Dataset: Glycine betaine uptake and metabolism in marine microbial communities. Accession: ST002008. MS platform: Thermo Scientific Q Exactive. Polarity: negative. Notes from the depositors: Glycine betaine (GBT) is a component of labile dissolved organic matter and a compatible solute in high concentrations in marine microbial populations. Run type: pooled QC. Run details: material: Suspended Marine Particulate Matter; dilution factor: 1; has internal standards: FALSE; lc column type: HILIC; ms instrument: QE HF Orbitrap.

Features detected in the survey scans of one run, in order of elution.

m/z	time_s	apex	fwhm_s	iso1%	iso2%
339.905	1127	1.2e5	14	-	-
177.078	1129	2.5e5	14	-	-
265.910	1129	2.0e5	28	-	-
93.008	1129	2.0e5	9	-	-
189.078	1129	1.8e5	15	-	-
152.046	1129	1.5e5	10	-	-
314.882	1129	1.0e5	5	-	-
66.009	1131	5.0e5	7	-	-
146.035	1131	1.4e5	4	-	-
256.947	1131	1.3e5	22	-	-
60.967	1132	2.9e5	15	-	-
65.997	1132	2.4e5	13	-	-
187.062	1132	1.7e5	34	-	-
245.914	1132	1.6e5	19	-	-
80.916	1132	1.4e5	13	-	-
138.019	1132	1.4e5	10	-	-
191.057	1132	9.2e4	8	-	-
274.910	1133	1.4e5	14	-	-
131.035	1134	5.5e5	17	-	-
202.073	1134	1.8e5	25	-	-
166.062	1134	1.6e5	14	-	-
149.046	1134	1.6e5	12	-	-
146.072	1134	1.4e5	21	-	-
280.906	1135	2.1e5	51	-	-
115.039	1135	2.1e5	81	-	-
227.977	1135	1.4e5	7	-	-
61.005	1136	2.2e5	8	-	-
61.010	1138	1.5e5	8	-	-
137.940	1138	1.2e5	12	-	-
150.959	1138	1.1e5	16	-	-
206.952	1139	3.3e5	55	-	-
90.009	1140	3.4e5	8	-	-
227.981	1140	2.1e5	23	-	-
119.024	1140	1.6e5	9	-	-
61.037	1140	1.5e5	7	-	-
80.916	1142	1.1e5	7	-	-
232.924	1142	1.1e5	12	-	-
72.008	1144	1.6e5	10	-	-
274.909	1144	1.5e5	8	-	-
295.888	1144	1.3e5	5	-	-
286.889	1144	1.2e5	11	-	-
144.056	1146	1.9e5	22	-	-
208.950	1146	9.8e4	5	-	-
146.035	1146	8.7e4	9	-	-
123.490	1146	8.3e4	8	-	-
214.933	1147	1.9e5	117	-	-
101.023	1148	1.9e5	16	-	-
98.966	1148	1.3e5	43	-	-
61.004	1149	2.4e5	30	-	-
164.046	1149	1.5e5	14	-	-
164.939	1149	1.1e5	11	-	-
60.967	1151	3.5e5	8	-	-
61.017	1151	2.7e5	8	-	-
227.978	1152	2.2e5	36	-	-
94.029	1152	1.3e5	12	-	-
137.940	1153	1.3e5	9	-	-
129.091	1153	1.2e5	6	-	-
87.019	1153	1.2e5	19	-	-
65.997	1155	2.9e5	10	-	-
66.009	1155	2.4e5	10	-	-
100.039	1155	1.4e5	42	-	-
165.019	1155	9.3e4	6	-	-
175.062	1156	3.5e5	7	-	-
189.078	1156	2.6e5	8	-	-
125.035	1156	1.9e5	15	-	-
141.001	1156	1.0e5	15	-	-
133.984	1157	1.9e5	118	-	-
215.074	1157	1.8e5	54	-	-
107.037	1157	1.2e5	8	-	-
163.062	1157	5.3e5	7	-	-
120.056	1157	4.4e5	7	-	-
60.979	1157	2.5e5	26	-	-
227.981	1157	2.1e5	20	-	-
177.077	1157	2.1e5	14	-	-
116.024	1157	1.5e5	5	-	-
138.019	1157	9.6e4	22	-	-
131.035	1158	6.4e5	7	-	-
118.040	1158	5.9e5	8	-	-
122.035	1158	5.7e5	7	-	-
148.051	1158	5.6e5	7	-	-
61.017	1158	3.8e5	9	-	-
172.062	1158	2.1e5	12	-	-
121.040	1158	2.1e5	13	-	-
216.089	1158	2.0e5	7	-	-
137.035	1158	2.0e5	13	-	-
265.910	1158	1.8e5	25	-	-
146.072	1158	1.7e5	5	-	-
173.083	1158	1.6e5	11	-	-
256.947	1158	1.5e5	43	-	-
61.999	1158	1.4e5	7	-	-
60.967	1161	2.6e5	5	-	-
232.924	1161	1.4e5	31	-	-
322.919	1161	1.0e5	8	-	-
112.984	1164	9.1e4	7	-	-
203.929	1165	1.8e5	33	-	-
113.035	1167	1.1e5	10	-	-
61.006	1169	2.2e5	19	-	-
80.011	1169	1.3e5	26	-	-
84.008	1171	1.8e5	57	-	-
96.008	1171	1.7e5	40	-	-
